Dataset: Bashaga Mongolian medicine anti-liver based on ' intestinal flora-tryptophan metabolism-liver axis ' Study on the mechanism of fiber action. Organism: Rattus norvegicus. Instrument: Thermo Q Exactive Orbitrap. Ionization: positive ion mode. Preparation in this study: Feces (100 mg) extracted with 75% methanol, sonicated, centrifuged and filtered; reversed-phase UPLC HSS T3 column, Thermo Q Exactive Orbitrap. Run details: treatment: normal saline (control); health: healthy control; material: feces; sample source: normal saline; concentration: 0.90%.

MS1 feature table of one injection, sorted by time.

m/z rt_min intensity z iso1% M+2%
633.4699 8.90 3.9e5 - - -
185.1328 8.90 3.7e5 - - -
187.1486 8.90 3.5e5 - - -
515.3714 8.90 3.5e5 - - -
107.0861 8.90 3.4e5 - - -
179.1433 8.90 2.7e5 - - -
381.3154 8.90 2.6e5 - - -
162.1127 8.90 1.6e5 - - -
245.1903 8.94 1.7e6 - - -
203.1797 8.94 1.5e6 - - -
175.1485 8.94 1.1e6 - - -
313.2527 8.94 1.0e6 - - -
219.1746 8.94 9.9e5 - - -
357.2791 8.94 9.8e5 1 36 -
497.3609 8.94 9.3e5 - - -
217.1954 8.94 9.1e5 - - -
259.2060 8.94 8.5e5 - - -
531.3667 8.94 7.8e5 1 41 -
133.1015 8.94 6.6e5 - - -
215.1797 8.94 6.0e5 - - -
173.1329 8.94 5.9e5 - - -
468.3841 8.94 5.9e5 - - -
201.1640 8.94 5.5e5 - - -
205.1591 8.94 5.5e5 - - -
375.2898 8.94 5.1e5 - - -
233.1902 8.94 4.9e5 - - -
145.1014 8.94 4.7e5 - - -
119.0860 8.94 3.6e5 - - -
345.2798 8.94 3.2e5 - - -
631.4564 8.94 3.2e5 - - -
629.4396 8.94 3.0e5 - - -
237.1852 8.94 2.2e5 - - -
381.3518 8.94 2.1e5 - - -
231.2110 8.94 1.9e5 - - -
144.9824 8.98 1.5e6 - - -
457.2929 8.98 1.4e6 - - -
551.3956 8.98 1.3e6 2 64 -
385.3104 8.98 1.2e6 - - -
109.5221 8.98 8.3e5 - - -
417.3004 8.98 7.8e5 - - -
490.3727 8.98 3.3e5 - - -
697.5225 8.98 2.7e5 - - -
465.2984 8.98 2.6e5 - - -
109.5158 8.98 1.8e5 - - -
405.2994 9.01 1.0e6 - - -
347.2947 9.01 9.6e5 - - -
200.2278 9.01 7.2e5 - - -
531.8602 9.01 7.1e5 2 45 -
833.4795 9.01 4.9e5 1 55 -
224.0564 9.01 4.7e5 - - -
405.3518 9.01 3.4e5 - - -
805.4852 9.01 3.2e5 - - -
491.3737 9.01 2.6e5 - - -
200.2529 9.01 1.5e5 - - -
585.4730 9.05 1.7e6 - - -
509.8475 9.05 8.0e5 2 64 -
263.1580 9.05 7.3e5 - - -
295.2635 9.05 6.6e5 - - -
132.0354 9.05 3.9e5 - - -
373.2740 9.05 2.2e5 - - -
280.2357 9.05 1.6e5 - - -
330.3004 9.05 1.5e5 - - -
384.2383 9.05 1.4e5 - - -
389.2690 9.08 1.8e6 1 31 -
487.8341 9.08 1.2e6 2 50 -
499.3245 9.08 9.4e5 1 27 -
165.0914 9.08 6.3e5 - - -
546.3534 9.08 5.6e5 - - -
473.3094 9.08 5.2e5 - - -
476.8432 9.08 5.1e5 2 69 -
412.2562 9.08 2.9e5 - - -
132.1660 9.08 1.9e5 - - -
122.5475 9.08 1.8e5 - - -
157.9887 9.08 1.4e5 - - -
111.0168 9.08 1.3e5 - - -
465.8212 9.12 1.6e6 - - -
310.2743 9.12 1.6e6 - - -
365.2691 9.12 1.4e6 - - -
371.2949 9.12 7.4e5 - - -
293.2478 9.12 6.9e5 - - -
717.3956 9.12 3.5e5 1 59 -
429.3739 9.12 2.8e5 - - -
690.4041 9.12 1.3e5 - - -
454.8300 9.16 1.2e6 - - -
429.2827 9.16 8.6e5 - - -
908.6522 9.16 5.3e5 - - -
413.3419 9.16 2.9e5 - - -
439.3210 9.16 1.7e5 - - -
355.2635 9.16 1.6e5 - - -
587.3846 9.16 1.5e5 - - -
716.4434 9.16 1.5e5 - - -
152.9952 9.16 1.4e5 - - -
443.8079 9.19 1.8e6 2 45 -
432.8170 9.19 1.5e6 2 55 -
277.2166 9.19 1.5e6 - - -
864.6257 9.19 1.3e6 1 48 -
359.2018 9.19 4.9e5 - - -
596.4355 9.19 3.4e5 - - -
473.3266 9.19 2.2e5 - - -
396.2048 9.23 1.4e6 - - -
245.2265 9.23 1.3e6 - - -
421.7947 9.23 1.3e6 2 53 -
411.3262 9.23 1.2e6 - - -
321.2405 9.23 1.0e6 - - -
359.2949 9.23 8.7e5 - - -
419.3162 9.23 6.2e5 - - -
255.0841 9.23 5.4e5 - - -
344.3165 9.23 3.8e5 - - -
402.2902 9.23 3.0e5 - - -
355.2822 9.26 1.7e6 - - -
781.5285 9.26 1.3e6 1 38 -
432.2673 9.26 1.2e6 2 57 -
385.2563 9.26 1.1e6 - - -
410.8036 9.26 8.0e5 - - -
825.5550 9.26 4.9e5 - - -
341.3055 9.26 4.6e5 - - -
530.3647 9.26 3.3e5 - - -
311.2582 9.26 2.9e5 - - -
358.3320 9.26 2.7e5 - - -
446.7673 9.26 2.6e5 - - -
890.5680 9.26 2.1e5 - - -
131.1653 9.26 2.1e5 - - -
291.2321 9.26 1.9e5 - - -
100.0145 9.26 1.8e5 - - -
139.9825 9.26 1.2e5 - - -
482.3999 9.30 1.9e6 - - -
365.3206 9.30 1.9e6 - - -
201.1641 9.30 1.9e6 - - -
195.1747 9.30 1.8e6 - - -
149.1328 9.30 1.7e6 - - -
191.1796 9.30 1.7e6 - - -
411.3626 9.30 1.6e6 1 38 -
175.1485 9.30 1.5e6 - - -
205.1591 9.30 1.5e6 - - -
229.1953 9.30 1.5e6 - - -
245.1902 9.30 1.5e6 - - -
163.1484 9.30 1.4e6 - - -
315.2685 9.30 1.4e6 - - -
161.1327 9.30 1.2e6 - - -
187.1485 9.30 1.2e6 - - -
234.1985 9.30 1.1e6 - - -
147.1171 9.30 1.1e6 - - -
133.1014 9.30 1.0e6 - - -
109.1018 9.30 9.0e5 - - -
497.3609 9.30 8.8e5 1 42 -
193.1591 9.30 8.4e5 - - -
121.1015 9.30 8.2e5 - - -
145.1014 9.30 8.2e5 - - -
159.1171 9.30 8.1e5 - - -
135.1171 9.30 7.8e5 - - -
205.1953 9.30 7.7e5 - - -
119.0860 9.30 7.1e5 - - -
261.2216 9.30 7.1e5 - - -
243.1745 9.30 6.9e5 - - -
631.4541 9.30 6.9e5 - - -
173.1328 9.30 6.8e5 - - -
231.1747 9.30 6.8e5 - - -
271.2059 9.30 6.6e5 - - -
259.2059 9.30 6.5e5 - - -
399.3589 9.30 6.5e5 - - -
597.4128 9.30 6.3e5 - - -
257.1902 9.30 6.1e5 - - -
647.4497 9.30 6.0e5 - - -
307.2272 9.30 5.9e5 - - -
661.4649 9.30 5.7e5 - - -
395.3677 9.30 5.5e5 - - -
257.2266 9.30 5.1e5 - - -
110.5222 9.30 5.0e5 - - -
645.4338 9.30 4.5e5 - - -
417.3370 9.30 4.5e5 - - -
531.3671 9.30 4.4e5 - - -
131.0858 9.30 4.4e5 - - -
243.2110 9.30 4.3e5 - - -
123.1172 9.30 4.0e5 - - -
513.3568 9.30 3.8e5 - - -
179.1797 9.30 3.7e5 - - -
790.5527 9.30 3.7e5 - - -
130.1544 9.30 3.6e5 - - -
629.4752 9.30 3.5e5 1 52 -
427.3210 9.30 3.2e5 - - -
519.4050 9.30 2.6e5 - - -
381.3158 9.30 2.6e5 - - -
369.3157 9.30 2.5e5 - - -
447.3470 9.30 2.3e5 - - -
141.9589 9.30 2.3e5 - - -
214.2531 9.30 2.0e5 - - -
228.0077 9.30 1.9e5 - - -
541.8121 9.30 1.9e5 - - -
165.1641 9.30 1.6e5 - - -
226.1076 9.30 1.1e5 - - -
737.5023 9.33 1.2e6 1 37 -
595.3976 9.33 1.2e6 - - -
629.4392 9.33 8.4e5 1 41 -
715.5203 9.33 5.5e5 - - -
318.6954 9.33 4.9e5 - - -
463.2436 9.33 4.4e5 - - -
255.2110 9.33 2.7e5 - - -
445.2774 9.33 2.6e5 - - -
275.2007 9.33 2.5e5 - - -
431.3162 9.33 2.1e5 - - -
